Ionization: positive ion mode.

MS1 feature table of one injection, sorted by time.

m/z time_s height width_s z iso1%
215.892 1072 2.1e1 4 - -
558.669 1072 1.8e1 3 - -
127.966 1072 1.7e1 9 - -
423.769 1072 1.7e1 4 - -
312.809 1073 3.4e1 3 - -
314.820 1073 3.0e1 6 - -
212.885 1073 2.2e1 3 - -
394.752 1073 1.5e1 4 - -
256.907 1073 5.4e1 5 - -
458.731 1073 4.1e1 5 - -
174.955 1073 2.3e1 5 - -
283.914 1073 2.2e1 4 - -
516.734 1073 1.3e1 4 - -
425.760 1074 5.3e1 4 - -
172.959 1074 5.0e1 5 - -
217.865 1074 3.1e1 3 - -
195.991 1074 1.2e1 5 - -
169.978 1075 5.5e1 8 - -
270.891 1075 5.0e1 3 - -
112.958 1075 5.6e1 13 - -
420.781 1075 4.7e1 3 - -
199.985 1075 2.6e1 6 - -
300.898 1075 2.3e1 2 - -
301.885 1075 2.1e1 5 - -
508.708 1075 1.9e1 4 - -
137.989 1075 1.8e1 5 - -
275.887 1076 5.3e1 6 - -
110.518 1076 3.0e1 7 - -
421.792 1076 2.0e1 5 - -
111.517 1076 1.6e1 5 - -
109.017 1076 1.5e1 3 - -
537.703 1076 1.2e1 3 - -
152.999 1076 1.5e1 7 - -
122.964 1076 1.1e1 13 - -
126.961 1077 3.1e1 6 - -
131.968 1077 3.0e1 7 - -
183.979 1077 2.5e1 3 - -
276.893 1077 2.0e1 6 - -
451.788 1077 1.6e1 5 - -
438.766 1077 1.1e1 4 - -
145.932 1077 4.8e1 14 - -
453.774 1077 2.1e1 8 - -
176.974 1077 1.7e1 4 - -
163.987 1077 1.4e1 3 - -
152.995 1078 2.1e1 4 - -
146.976 1078 2.0e1 4 - -
404.795 1078 1.1e1 5 - -
117.938 1078 1.9e1 4 - -
129.960 1078 1.5e1 6 - -
456.757 1079 1.6e1 4 - -
607.649 1079 1.4e1 3 - -
261.902 1079 1.1e1 3 - -
171.991 1079 5.2e1 10 - -
293.850 1079 3.6e1 7 - -
236.944 1079 3.5e1 4 - -
140.955 1079 2.5e1 4 - -
144.983 1079 2.4e1 14 - -
183.986 1079 1.9e1 7 - -
235.950 1079 1.6e1 5 - -
140.994 1079 1.1e1 5 - -
210.927 1080 4.2e1 11 - -
145.978 1080 1.4e1 4 - -
426.752 1080 1.4e1 4 - -
191.926 1080 1.2e1 5 - -
206.930 1080 1.0e1 6 - -
506.730 1080 1.0e1 5 - -
210.922 1080 5.5e1 7 - -
309.841 1080 2.4e1 8 - -
307.855 1080 1.2e1 2 - -
249.386 1081 1.8e1 5 - -
187.958 1081 1.4e1 4 - -
136.461 1081 1.3e1 10 - -
295.854 1081 1.1e1 5 - -
385.823 1081 5.5e1 11 - -
185.919 1081 2.4e1 5 - -
531.750 1081 1.9e1 5 - -
180.991 1081 1.5e1 4 - -
134.475 1081 1.4e1 9 - -
652.628 1081 1.3e1 6 - -
579.657 1081 1.1e1 6 - -
185.961 1082 4.8e1 10 - -
165.448 1082 4.2e1 6 - -
129.955 1082 1.8e1 6 - -
127.455 1082 1.8e1 8 - -
153.947 1082 1.6e1 9 - -
244.874 1082 1.2e1 3 - -
134.479 1082 1.2e1 3 - -
223.911 1082 2.4e1 16 - -
249.382 1082 1.8e1 5 - -
131.930 1082 1.6e1 4 - -
109.020 1082 1.4e1 8 - -
338.843 1083 5.0e1 10 - -
171.996 1083 4.8e1 8 - -
410.770 1083 2.9e1 7 - -
125.470 1083 2.4e1 10 - -
112.013 1083 2.2e1 2 - -
110.519 1083 1.9e1 10 - -
270.887 1083 1.4e1 4 - -
241.391 1083 1.3e1 8 - -
191.932 1083 1.0e1 4 - -
156.971 1083 3.0e1 9 - -
133.970 1083 2.3e1 11 - -
445.751 1083 9.2e0 4 - -
414.740 1084 5.3e1 9 - -
388.827 1084 1.1e1 3 - -
224.901 1084 9.1e0 4 - -
146.978 1085 1.7e1 4 - -
206.432 1085 1.1e1 5 - -
562.646 1085 1.0e1 9 - -
422.759 1085 1.0e1 5 - -
332.873 1085 1.2e1 3 - -
165.447 1086 3.9e1 10 - -
423.786 1086 1.1e1 5 - -
115.967 1086 4.3e1 7 - -
295.849 1086 1.4e1 4 - -
337.811 1086 1.3e1 3 - -
103.958 1086 1.2e1 6 - -
235.949 1086 1.0e1 4 - -
363.795 1087 3.0e1 3 - -
131.970 1087 2.4e1 12 - -
249.386 1087 2.1e1 3 - -
453.784 1087 1.3e1 6 - -
124.960 1087 1.2e1 8 - -
607.667 1087 9.2e0 3 - -
293.845 1087 5.5e1 14 - -
410.767 1087 2.9e1 5 - -
241.881 1087 2.8e1 5 - -
134.473 1087 1.4e1 6 - -
112.015 1088 1.8e1 3 - -
136.461 1088 1.0e1 2 - -
414.739 1088 4.3e1 3 - -
305.876 1088 3.7e1 4 - -
256.889 1088 1.8e1 9 - -
140.958 1088 1.8e1 10 - -
572.682 1088 1.2e1 7 - -
139.022 1088 9.1e0 8 - -
143.961 1089 4.7e1 23 - -
576.669 1089 1.3e1 5 - -
578.646 1089 1.0e1 4 - -
287.889 1089 5.6e1 14 - -
408.784 1089 3.6e1 13 - -
117.936 1089 2.1e1 12 - -
165.948 1089 9.1e0 8 - -
127.459 1090 1.1e1 6 - -
115.964 1090 3.3e1 4 - -
459.744 1090 1.2e1 4 - -
363.784 1091 3.5e1 4 - -
304.888 1091 1.9e1 8 - -
139.963 1091 5.5e1 9 - -
293.841 1091 4.7e1 8 - -
145.933 1091 3.4e1 6 - -
386.823 1091 1.3e1 4 - -
445.737 1091 1.1e1 5 - -
310.852 1092 3.9e1 4 - -
236.941 1092 1.5e1 6 - -
185.956 1092 1.3e1 3 - -
338.840 1092 3.7e1 10 - -
276.889 1093 1.9e1 6 - -
160.966 1093 1.0e1 2 - -
153.944 1094 2.4e1 5 - -
146.939 1094 1.6e1 3 - -
253.858 1094 1.2e1 5 - -
185.919 1094 1.0e1 9 - -
408.777 1095 3.4e1 5 - -
117.962 1095 1.5e1 6 - -
238.948 1095 1.2e1 3 - -
234.949 1095 3.3e1 5 - -
144.935 1095 1.6e1 4 - -
285.894 1095 9.9e0 5 - -
114.966 1096 5.5e1 8 - -
293.847 1096 3.5e1 6 - -
147.972 1096 1.1e1 3 - -
139.022 1096 1.1e1 5 - -
414.743 1096 3.7e1 8 - -
235.877 1096 1.0e1 5 - -
263.866 1097 3.7e1 20 - -
259.888 1097 2.9e1 11 - -
236.941 1097 1.5e1 5 - -
336.862 1097 1.3e1 4 - -
137.962 1097 1.0e1 7 - -
217.861 1097 1.4e1 4 - -
100.935 1097 1.3e1 5 - -
275.890 1098 1.7e1 3 - -
125.962 1099 1.0e1 6 - -
117.938 1099 2.9e1 4 - -
414.749 1100 3.0e1 12 - -
235.870 1100 1.0e1 5 - -
117.934 1101 2.6e1 7 - -
135.946 1101 1.4e1 5 - -
210.921 1101 1.0e1 6 - -
338.845 1102 3.3e1 7 - -
310.853 1102 2.6e1 8 - -
408.786 1102 2.6e1 10 - -
100.509 1102 1.3e1 4 - -
125.970 1104 1.2e1 3 - -
246.862 1104 4.8e1 9 - -
112.013 1104 9.1e0 3 - -
110.018 1105 1.1e1 5 - -
137.965 1105 9.1e0 3 - -
112.959 1105 2.1e1 12 - -
453.776 1106 1.3e1 4 - -
126.965 1106 1.0e1 5 - -
193.921 1106 3.6e1 9 - -
114.966 1106 3.3e1 9 - -
186.957 1107 4.3e1 6 - -
276.895 1107 1.6e1 5 - -
303.886 1107 1.3e1 6 - -
140.963 1107 1.4e1 4 - -
258.890 1108 5.0e1 5 - -
235.868 1109 1.2e1 2 - -
100.936 1109 1.3e1 6 - -
408.777 1110 2.0e1 5 - -
111.025 1110 1.3e1 9 - -
338.845 1110 2.2e1 12 - -
142.962 1111 4.9e1 15 - -
117.933 1111 3.1e1 4 - -
259.891 1111 1.6e1 4 - -
276.891 1111 1.1e1 5 - -
234.945 1111 1.1e1 4 - -
262.866 1112 1.2e1 6 - -
131.970 1112 1.1e1 5 - -
156.967 1112 1.1e1 21 - -
363.798 1112 1.2e1 3 - -
112.957 1113 1.7e1 9 - -
139.966 1114 4.4e1 16 - -
115.965 1115 1.8e1 3 - -
163.942 1115 1.1e1 13 - -
276.904 1115 1.0e1 5 - -
293.844 1115 1.0e1 6 - -
258.887 1116 4.7e1 6 - -
246.870 1116 3.0e1 5 - -
100.936 1116 1.5e1 3 - -
114.965 1116 2.5e1 9 - -
111.027 1117 1.0e1 3 - -
159.968 1117 2.3e1 11 - -
241.883 1117 1.8e1 6 - -
145.930 1119 4.4e1 14 - -
263.869 1119 2.3e1 11 - -
293.848 1119 1.0e1 4 - -
143.962 1120 3.6e1 11 - -
408.796 1120 1.4e1 6 - -
235.871 1120 1.2e1 12 - -
193.919 1120 2.6e1 9 - -
246.862 1121 2.4e1 7 - -
135.947 1122 2.8e1 17 - -
241.887 1122 1.7e1 4 - -
145.959 1122 1.6e1 4 - -
140.996 1122 1.1e1 4 - -
139.026 1122 1.1e1 5 - -
258.888 1125 2.9e1 5 - -
146.938 1125 2.8e1 17 - -
116.949 1125 1.0e1 3 - -
112.962 1126 1.1e1 4 - -
128.951 1126 4.4e1 31 - -
263.860 1127 1.6e1 3 - -
139.021 1127 1.3e1 6 - -
117.935 1127 4.5e1 20 - -
262.873 1128 1.0e1 6 - -
145.936 1128 4.8e1 4 - -
135.947 1128 3.0e1 5 - -
100.933 1128 2.9e1 3 - -
186.955 1129 3.8e1 13 - -
159.968 1129 1.6e1 4 - -
111.967 1129 1.0e1 5 - -
182.991 1129 1.0e1 3 - -
163.940 1130 1.8e1 14 - -
139.964 1131 2.5e1 6 - -
114.963 1131 1.3e1 5 - -
135.945 1132 2.8e1 3 - -
408.788 1132 1.3e1 5 - -
107.950 1134 2.3e1 8 - -
100.935 1134 1.8e1 8 - -
235.868 1134 1.1e1 4 - -
135.948 1135 2.9e1 3 - -
246.866 1135 2.3e1 4 - -
142.965 1136 2.9e1 6 - -
414.743 1136 1.5e1 5 - -
246.863 1137 1.3e1 4 - -
159.967 1137 1.2e1 6 - -
263.864 1138 2.7e1 10 - -
182.976 1138 1.5e1 3 - -
193.923 1139 2.3e1 8 - -
114.967 1139 1.7e1 3 - -
116.947 1140 1.2e1 5 - -
142.959 1141 2.7e1 3 - -
143.960 1141 2.9e1 12 - -
414.732 1141 1.2e1 5 - -
235.868 1142 1.5e1 7 - -
145.933 1145 4.8e1 37 - -
139.964 1145 2.3e1 16 - -
163.940 1145 1.6e1 4 - -
107.950 1146 2.4e1 5 - -
414.739 1146 1.4e1 5 - -
246.868 1146 1.2e1 3 - -
139.025 1146 1.1e1 21 - -
154.967 1149 1.0e1 5 - -
128.954 1149 3.5e1 3 - -
193.923 1149 1.1e1 8 - -
107.952 1151 2.1e1 5 - -
453.783 1151 9.1e0 5 - -
195.909 1152 1.0e1 4 - -
186.955 1154 2.0e1 5 - -
163.940 1154 1.6e1 5 - -
246.862 1155 1.3e1 3 - -
128.950 1157 3.3e1 4 - -
146.935 1157 2.1e1 9 - -
142.964 1157 1.9e1 5 - -
159.966 1157 1.3e1 8 - -
139.021 1157 9.1e0 8 - -
145.938 1159 4.9e1 7 - -
116.948 1159 1.0e1 5 - -
100.937 1159 1.2e1 5 - -
159.963 1160 1.2e1 11 - -
186.955 1161 1.7e1 3 - -
163.938 1163 1.7e1 6 - -
193.927 1163 1.0e1 4 - -
118.941 1165 4.6e1 4 - -
100.931 1165 1.6e1 11 - -
